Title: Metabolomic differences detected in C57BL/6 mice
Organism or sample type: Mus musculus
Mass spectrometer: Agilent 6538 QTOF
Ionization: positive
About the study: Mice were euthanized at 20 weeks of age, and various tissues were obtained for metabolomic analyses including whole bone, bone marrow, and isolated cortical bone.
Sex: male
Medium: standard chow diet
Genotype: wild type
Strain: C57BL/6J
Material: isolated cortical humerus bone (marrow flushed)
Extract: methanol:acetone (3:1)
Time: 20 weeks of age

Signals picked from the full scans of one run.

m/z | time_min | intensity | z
460.262 | 0.98 | 8.4e5 | 1
531.264 | 0.98 | 1.1e5 | -
625.385 | 1.00 | 3.2e6 | 1
581.354 | 1.00 | 2.5e6 | 1
537.333 | 1.00 | 1.7e6 | 1
560.407 | 1.00 | 1.2e6 | 1
493.306 | 1.00 | 9.9e5 | 1
415.208 | 1.00 | 7.8e5 | 1
576.401 | 1.00 | 7.5e5 | -
533.358 | 1.00 | 7.4e5 | 1
516.380 | 1.00 | 6.0e5 | 1
851.391 | 1.00 | 5.8e5 | 1
489.336 | 1.00 | 4.9e5 | 1
556.437 | 1.00 | 3.9e5 | 1
532.379 | 1.00 | 3.7e5 | -
445.307 | 1.00 | 3.4e5 | 1
449.279 | 1.00 | 3.4e5 | 1
468.386 | 1.00 | 3.2e5 | 1
472.353 | 1.00 | 2.7e5 | 1
488.290 | 1.00 | 2.3e5 | -
639.395 | 1.00 | 2.3e5 | 1
578.390 | 1.00 | 2.2e5 | 1
119.082 | 1.00 | 2.2e5 | 1
401.281 | 1.00 | 1.9e5 | 1
528.406 | 1.00 | 1.8e5 | 1
595.374 | 1.00 | 1.5e5 | -
424.357 | 1.00 | 1.3e5 | 1
513.413 | 1.00 | 1.2e5 | 1
676.493 | 1.00 | 1.2e5 | 1
484.379 | 1.00 | 1.1e5 | 1
405.255 | 1.00 | 1.0e5 | 1
632.467 | 1.00 | 1.0e5 | 1
551.346 | 1.00 | 1.0e5 | 1
130.155 | 1.00 | 8.3e4 | -
634.445 | 1.00 | 8.1e4 | 1
357.255 | 1.00 | 8.1e4 | -
648.565 | 1.00 | 7.4e4 | 1
138.097 | 1.00 | 7.3e4 | -
588.436 | 1.00 | 7.0e4 | -
103.952 | 1.00 | 5.9e4 | -
544.411 | 1.00 | 5.6e4 | -
507.324 | 1.00 | 5.4e4 | -
559.378 | 1.00 | 5.3e4 | -
603.404 | 1.00 | 5.1e4 | -
380.334 | 1.00 | 5.0e4 | -
590.420 | 1.00 | 5.0e4 | 1
515.353 | 1.00 | 4.8e4 | -
584.461 | 1.00 | 4.8e4 | 1
628.493 | 1.00 | 4.7e4 | 1
440.352 | 1.00 | 4.7e4 | 1
281.133 | 1.00 | 4.2e4 | 1
135.077 | 1.00 | 3.9e4 | -
540.442 | 1.00 | 3.9e4 | 1
444.324 | 1.00 | 3.7e4 | -
500.384 | 1.00 | 3.6e4 | 1
400.334 | 1.00 | 3.3e4 | -
471.326 | 1.00 | 3.1e4 | -
553.308 | 1.00 | 3.1e4 | 1
496.416 | 1.00 | 2.7e4 | 1
546.392 | 1.00 | 2.6e4 | 1
105.951 | 1.00 | 2.6e4 | -
510.430 | 1.00 | 2.5e4 | -
554.454 | 1.00 | 2.3e4 | -
432.231 | 1.00 | 2.2e4 | -
452.387 | 1.00 | 2.2e4 | -
463.296 | 1.00 | 2.1e4 | 1
427.299 | 1.00 | 2.0e4 | -
399.242 | 1.00 | 1.8e4 | -
456.361 | 1.00 | 1.7e4 | -
549.331 | 1.00 | 1.6e4 | 1
609.390 | 1.00 | 1.6e4 | -
642.503 | 1.00 | 1.6e4 | -
570.446 | 1.00 | 1.5e4 | -
443.327 | 1.00 | 1.5e4 | -
107.081 | 1.00 | 1.5e4 | -
396.329 | 1.00 | 1.3e4 | -
467.348 | 1.00 | 1.3e4 | -
526.426 | 1.00 | 1.2e4 | -
389.243 | 1.00 | 1.2e4 | -
162.123 | 1.00 | 1.2e4 | -
599.335 | 1.00 | 1.2e4 | -
466.401 | 1.00 | 1.1e4 | -
397.195 | 1.00 | 1.1e4 | -
612.493 | 1.00 | 1.0e4 | -
669.410 | 1.02 | 1.9e6 | 1
437.183 | 1.02 | 1.0e6 | 1
620.428 | 1.02 | 9.2e5 | -
245.133 | 1.02 | 6.9e5 | 1
124.082 | 1.02 | 5.5e5 | 1
289.155 | 1.02 | 5.2e5 | 1
600.460 | 1.02 | 3.7e5 | 1
572.425 | 1.02 | 2.1e5 | 1
683.421 | 1.02 | 1.9e5 | 1
678.466 | 1.02 | 8.4e4 | 1
720.515 | 1.02 | 8.3e4 | 1
136.110 | 1.02 | 7.0e4 | -
100.109 | 1.02 | 3.7e4 | -
150.123 | 1.02 | 3.3e4 | -
623.421 | 1.02 | 3.2e4 | -
593.356 | 1.02 | 2.5e4 | 1
190.121 | 1.02 | 1.7e4 | -
614.474 | 1.02 | 1.6e4 | 1
137.110 | 1.02 | 1.4e4 | -
658.496 | 1.02 | 1.4e4 | -
148.110 | 1.02 | 1.3e4 | -
686.534 | 1.02 | 9.8e3 | 1
692.488 | 1.05 | 1.4e6 | 1
664.453 | 1.05 | 9.0e5 | 1
122.095 | 1.05 | 3.2e5 | -
685.386 | 1.05 | 1.1e5 | 1
474.252 | 1.05 | 9.7e4 | 1
268.205 | 1.05 | 2.9e4 | -
785.353 | 1.05 | 2.1e4 | 1
284.203 | 1.05 | 1.9e4 | -
716.543 | 1.05 | 1.5e4 | -
699.397 | 1.05 | 1.1e4 | -
184.094 | 1.05 | 9.8e3 | -
134.093 | 1.05 | 9.0e3 | -
102.127 | 1.07 | 3.5e5 | -
644.488 | 1.07 | 3.4e5 | 1
616.459 | 1.07 | 2.1e5 | 1
637.383 | 1.07 | 3.9e4 | 1
371.159 | 1.07 | 3.4e4 | 1
672.518 | 1.07 | 2.9e4 | 1
267.175 | 1.07 | 2.2e4 | -
333.144 | 1.07 | 1.6e4 | -
505.172 | 1.07 | 1.4e4 | 1
273.126 | 1.07 | 1.2e4 | -
741.464 | 1.07 | 1.1e4 | 1
549.201 | 1.07 | 1.0e4 | -
495.146 | 1.07 | 1.0e4 | -
422.260 | 1.07 | 9.7e3 | -
312.230 | 1.09 | 1.7e5 | 1
750.525 | 1.09 | 1.2e5 | 1
727.449 | 1.09 | 1.2e5 | 1
722.495 | 1.09 | 7.0e4 | 1
764.539 | 1.09 | 3.7e4 | -
453.157 | 1.09 | 3.3e4 | 1
743.425 | 1.09 | 1.5e4 | 1
736.510 | 1.12 | 1.1e6 | 1
713.437 | 1.12 | 8.8e5 | 1
708.476 | 1.12 | 5.2e5 | 1
729.410 | 1.12 | 1.3e5 | 1
666.444 | 1.14 | 5.9e4 | -
231.117 | 1.14 | 2.1e4 | 1
688.513 | 1.16 | 3.1e5 | 1
660.478 | 1.16 | 1.4e5 | 1
681.413 | 1.16 | 3.5e4 | 1
628.336 | 1.16 | 1.0e4 | 1
794.551 | 1.21 | 1.0e5 | 1
772.483 | 1.21 | 2.4e4 | -
767.523 | 1.21 | 1.9e4 | -
808.562 | 1.21 | 1.3e4 | -
787.450 | 1.21 | 1.2e4 | 1
753.511 | 1.23 | 1.3e5 | -
775.434 | 1.23 | 1.1e4 | -
780.536 | 1.25 | 6.3e5 | 1
618.446 | 1.25 | 9.5e4 | -
597.328 | 1.25 | 4.9e4 | -
174.143 | 1.25 | 1.7e4 | -
534.363 | 1.25 | 1.6e4 | 1
604.429 | 1.27 | 1.5e6 | 1
732.542 | 1.27 | 2.1e5 | 1
577.403 | 1.27 | 1.2e5 | 1
192.155 | 1.27 | 3.3e4 | 1
243.117 | 1.27 | 2.5e4 | -
732.532 | 1.30 | 2.4e5 | 1
356.256 | 1.30 | 9.2e4 | 1
704.501 | 1.30 | 8.6e4 | -
746.529 | 1.30 | 1.3e4 | 1
298.214 | 1.30 | 1.3e4 | 1
648.459 | 1.32 | 2.4e6 | 1
620.428 | 1.32 | 5.1e5 | -
662.473 | 1.32 | 1.9e5 | 1
641.358 | 1.32 | 8.7e4 | 1
838.573 | 1.32 | 6.7e4 | 1
444.272 | 1.32 | 2.5e4 | 1
400.250 | 1.32 | 2.1e4 | -
810.541 | 1.32 | 2.0e4 | -
349.176 | 1.32 | 1.8e4 | 1
394.234 | 1.32 | 1.4e4 | -
603.404 | 1.32 | 1.0e4 | -
600.460 | 1.34 | 4.1e5 | 1
572.425 | 1.34 | 1.1e5 | -
622.431 | 1.34 | 5.1e4 | -
578.390 | 1.34 | 3.2e4 | -
625.489 | 1.34 | 2.0e4 | -
298.220 | 1.34 | 1.2e4 | -
824.562 | 1.37 | 2.9e5 | 1
326.210 | 1.37 | 1.2e4 | -
321.123 | 1.37 | 9.1e3 | 1
692.488 | 1.39 | 1.5e6 | 1
706.497 | 1.39 | 1.6e5 | 1
797.534 | 1.39 | 6.4e4 | -
678.466 | 1.39 | 6.1e4 | 1
817.457 | 1.39 | 3.9e4 | 1
342.244 | 1.39 | 1.6e4 | -
699.397 | 1.39 | 1.3e4 | 1
311.198 | 1.39 | 1.2e4 | -
697.439 | 1.39 | 8.9e3 | -
669.410 | 1.41 | 1.1e6 | 1
664.453 | 1.41 | 6.9e5 | 1
685.386 | 1.41 | 1.3e5 | 1
616.450 | 1.41 | 1.3e5 | 1
683.421 | 1.41 | 9.1e4 | 1
275.141 | 1.41 | 2.7e4 | 1
621.408 | 1.43 | 2.2e5 | 1
616.459 | 1.43 | 1.4e5 | 1
776.558 | 1.43 | 8.6e4 | 1
333.182 | 1.43 | 6.5e4 | 1
637.383 | 1.43 | 2.8e4 | 1
303.135 | 1.43 | 1.7e4 | 1
488.298 | 1.43 | 1.7e4 | -
769.461 | 1.43 | 1.6e4 | 1
370.235 | 1.43 | 1.1e4 | -
753.492 | 1.48 | 1.7e5 | 1
173.076 | 1.48 | 3.6e4 | -
289.036 | 1.48 | 3.5e4 | -
421.196 | 1.48 | 1.7e4 | 1
347.164 | 1.48 | 1.6e4 | -
741.464 | 1.48 | 1.0e4 | 1
124.082 | 1.50 | 1.6e5 | -
727.449 | 1.50 | 1.4e5 | 1
722.495 | 1.50 | 6.2e4 | 1
736.623 | 1.50 | 3.4e4 | 1
174.010 | 1.50 | 2.1e4 | -
743.425 | 1.50 | 1.3e4 | 1
713.437 | 1.52 | 1.3e6 | 1
708.476 | 1.52 | 5.3e5 | 1
729.410 | 1.52 | 1.2e5 | 1
738.521 | 1.52 | 7.3e4 | 1
319.169 | 1.52 | 3.0e4 | 1
854.570 | 1.52 | 1.2e4 | 1
660.478 | 1.55 | 1.4e5 | -
195.117 | 1.55 | 1.1e4 | -
665.439 | 1.57 | 2.8e5 | 1
377.207 | 1.57 | 9.2e3 | 1
840.558 | 1.59 | 5.0e4 | -
363.155 | 1.59 | 2.0e4 | -
861.487 | 1.59 | 1.6e4 | 1
391.188 | 1.62 | 1.6e4 | 1
771.478 | 1.64 | 1.3e5 | 1
319.132 | 1.64 | 1.9e4 | 1
465.222 | 1.64 | 1.8e4 | 1
773.431 | 1.66 | 7.3e4 | 1
766.521 | 1.66 | 4.2e4 | 1
813.485 | 1.66 | 9.2e3 | 1
757.458 | 1.68 | 1.1e6 | 1
752.509 | 1.68 | 3.3e5 | -
753.501 | 1.68 | 2.2e5 | 1
780.653 | 1.68 | 1.2e4 | 1
732.542 | 1.71 | 1.0e5 | -
725.433 | 1.71 | 2.1e4 | -
734.548 | 1.71 | 1.1e4 | -
709.458 | 1.73 | 3.1e5 | 1
704.511 | 1.73 | 1.1e5 | 1
798.517 | 1.73 | 5.6e4 | -
793.562 | 1.73 | 1.7e4 | -
217.097 | 1.77 | 7.9e5 | 1
810.551 | 1.80 | 2.7e4 | 1
435.215 | 1.80 | 1.2e4 | 1
838.583 | 1.82 | 2.9e4 | -
509.252 | 1.82 | 1.5e4 | -
796.533 | 1.84 | 1.6e5 | -
815.500 | 1.84 | 1.0e5 | 1
825.571 | 1.84 | 6.6e4 | -
884.586 | 1.84 | 2.0e4 | -
869.476 | 1.84 | 1.3e4 | 1
801.487 | 1.86 | 7.2e5 | 1
797.524 | 1.86 | 1.4e5 | 1
748.536 | 1.89 | 6.5e4 | 1
753.492 | 1.91 | 2.9e5 | 1
776.568 | 1.91 | 9.0e4 | -
135.001 | 1.93 | 3.2e4 | -
203.011 | 1.93 | 1.9e4 | -
239.142 | 1.96 | 5.8e4 | -
284.203 | 1.96 | 5.6e4 | 1
864.614 | 1.96 | 3.5e4 | 1
197.001 | 1.96 | 3.1e4 | 1
912.611 | 1.96 | 2.6e4 | 1
836.580 | 1.96 | 2.3e4 | 1
332.325 | 1.96 | 1.1e4 | 1
479.241 | 1.96 | 1.0e4 | 1
286.971 | 1.96 | 9.0e3 | -
820.592 | 1.98 | 4.5e4 | 1
218.982 | 1.98 | 2.6e4 | -
324.234 | 1.98 | 1.0e4 | -
354.958 | 1.98 | 9.0e3 | -
841.546 | 2.00 | 1.2e5 | -
868.586 | 2.00 | 9.6e4 | 1
340.349 | 2.00 | 3.7e4 | -
407.182 | 2.00 | 2.6e4 | 1
882.602 | 2.00 | 2.5e4 | 1
270.975 | 2.00 | 1.9e4 | -
553.275 | 2.00 | 1.3e4 | 1
341.357 | 2.00 | 1.0e4 | 1
498.891 | 2.00 | 9.0e3 | -
859.529 | 2.02 | 9.9e4 | 1
441.257 | 2.02 | 1.9e4 | 2
312.322 | 2.02 | 1.7e4 | 1
430.908 | 2.02 | 1.6e4 | -
362.917 | 2.02 | 1.4e4 | -
439.141 | 2.02 | 9.4e3 | 1
124.082 | 2.05 | 6.5e5 | -
845.516 | 2.05 | 5.1e5 | 1
434.250 | 2.05 | 9.0e4 | 2
913.503 | 2.05 | 1.2e4 | 1
566.880 | 2.05 | 1.0e4 | -
261.128 | 2.07 | 2.3e6 | 1
226.948 | 2.07 | 8.6e4 | 1
797.515 | 2.09 | 2.9e5 | 1
410.248 | 2.09 | 6.3e4 | 1
158.959 | 2.09 | 2.7e4 | -
410.755 | 2.09 | 2.6e4 | 2
447.894 | 2.11 | 1.2e4 | -
328.230 | 2.14 | 3.3e4 | 1
463.274 | 2.16 | 5.4e4 | 2
130.155 | 2.16 | 4.4e4 | -
283.172 | 2.16 | 1.4e4 | -
903.555 | 2.18 | 6.7e4 | 1
307.156 | 2.18 | 3.2e4 | -
451.205 | 2.18 | 1.6e4 | -
315.156 | 2.18 | 1.2e4 | 1
464.885 | 2.18 | 1.2e4 | -
532.877 | 2.18 | 1.0e4 | -
243.936 | 2.21 | 5.9e4 | 1
464.270 | 2.21 | 8.9e3 | -
889.538 | 2.23 | 2.7e5 | 1
456.264 | 2.23 | 1.9e5 | 2
107.965 | 2.23 | 9.3e4 | -
260.925 | 2.23 | 1.5e4 | -
481.879 | 2.23 | 1.2e4 | -
345.902 | 2.23 | 1.1e4 | -
413.891 | 2.23 | 9.3e3 | -
432.260 | 2.25 | 1.7e5 | 2
206.170 | 2.25 | 3.8e4 | -
175.952 | 2.25 | 1.1e4 | -
549.861 | 2.25 | 1.1e4 | -
617.850 | 2.25 | 1.1e4 | -
634.839 | 2.25 | 1.0e4 | -
305.148 | 2.27 | 1.4e6 | -
841.536 | 2.27 | 2.2e5 | 1
306.158 | 2.27 | 1.9e5 | -
250.196 | 2.27 | 3.3e4 | 1
272.178 | 2.27 | 1.9e4 | -
137.106 | 2.30 | 2.7e4 | -
857.511 | 2.30 | 1.8e4 | 1
321.123 | 2.32 | 1.6e4 | 1
991.604 | 2.32 | 1.5e4 | 1
685.833 | 2.32 | 9.2e3 | -
977.590 | 2.34 | 2.6e4 | 1
372.252 | 2.36 | 3.6e4 | 1
600.860 | 2.36 | 9.3e3 | -
349.176 | 2.39 | 1.0e6 | 1
485.282 | 2.39 | 8.8e4 | 2
947.577 | 2.39 | 3.9e4 | 1
120.097 | 2.39 | 3.3e4 | -
493.267 | 2.39 | 1.4e4 | 2
495.231 | 2.39 | 1.4e4 | -
212.140 | 2.39 | 1.3e4 | -
963.552 | 2.39 | 1.1e4 | 1
344.222 | 2.39 | 9.4e3 | -
478.275 | 2.41 | 2.1e5 | 2
933.562 | 2.41 | 9.6e4 | 1
486.264 | 2.41 | 3.9e4 | 2
949.537 | 2.41 | 3.2e4 | 1
327.197 | 2.41 | 1.8e4 | -
475.799 | 2.41 | 1.6e4 | -
453.157 | 2.41 | 1.3e4 | -
365.153 | 2.43 | 1.2e5 | 1
929.592 | 2.43 | 5.3e4 | 1
214.136 | 2.43 | 2.6e4 | -
454.276 | 2.46 | 2.4e5 | 2
350.184 | 2.46 | 1.5e5 | -
885.563 | 2.46 | 1.0e5 | 1
462.264 | 2.46 | 4.0e4 | 2
901.538 | 2.46 | 3.7e4 | 1
451.796 | 2.46 | 1.9e4 | 2
226.152 | 2.46 | 1.1e4 | -
118.120 | 2.50 | 2.3e4 | -
123.088 | 2.52 | 5.6e5 | -
134.113 | 2.52 | 1.2e4 | -
529.814 | 2.55 | 2.2e4 | -
507.292 | 2.59 | 7.0e4 | -
508.280 | 2.59 | 6.9e4 | 2
522.300 | 2.59 | 5.1e4 | 1
507.802 | 2.59 | 3.6e4 | -
416.278 | 2.59 | 1.9e4 | 1
259.909 | 2.59 | 1.3e4 | -
504.820 | 2.59 | 1.2e4 | 2
1007.582 | 2.59 | 9.2e3 | 1
393.206 | 2.61 | 6.0e5 | 1
103.952 | 2.61 | 1.6e5 | 1
500.290 | 2.61 | 1.3e5 | 2
515.282 | 2.61 | 4.2e4 | 2
497.812 | 2.61 | 2.0e4 | -
508.774 | 2.64 | 4.4e4 | 2
993.565 | 2.64 | 2.6e4 | 1
516.767 | 2.64 | 1.2e4 | 2
104.104 | 2.66 | 3.0e6 | 1
